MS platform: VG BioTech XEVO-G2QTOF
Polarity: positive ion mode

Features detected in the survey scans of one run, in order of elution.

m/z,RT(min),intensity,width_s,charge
568.231,4.71,6.9e2,2,-
342.151,4.71,1.3e3,2,2
185.081,4.71,7.6e2,3,-
139.076,4.71,6.6e2,3,-
285.220,4.71,6.6e2,3,-
453.262,4.71,6.3e2,4,-
365.145,4.71,5.6e2,2,-
735.320,4.71,1.3e3,2,-
207.066,4.71,6.6e2,5,-
487.269,4.71,6.5e2,3,-
740.333,4.72,7.1e2,1,-
345.240,4.72,1.3e3,1,-
469.263,4.72,6.2e2,3,-
147.116,4.72,5.5e2,3,-
342.154,4.72,1.5e3,3,-
720.325,4.72,8.9e2,3,-
443.313,4.72,6.4e2,1,-
756.331,4.72,9.6e2,2,-
125.096,4.72,6.4e2,4,-
350.151,4.73,1.5e3,3,-
568.240,4.73,9.3e2,2,-
549.224,4.73,5.4e2,3,-
642.285,4.73,5.1e2,1,-
149.132,4.73,7.9e2,2,-
503.267,4.73,1.1e3,2,-
193.153,4.73,6.3e2,1,-
337.160,4.73,6.3e2,1,-
496.166,4.73,1.0e3,2,-
407.254,4.74,6.4e2,0,-
574.280,4.74,5.3e2,1,-
350.654,4.74,5.1e2,2,-
740.330,4.74,5.1e2,1,-
327.233,4.74,6.3e2,1,-
337.166,4.74,7.2e2,1,-
510.115,4.74,6.2e2,1,-
342.148,4.74,6.0e2,1,-
403.174,4.74,1.5e3,3,-
641.284,4.74,9.6e2,3,-
606.260,4.74,7.4e2,1,-
451.248,4.74,5.3e2,4,-
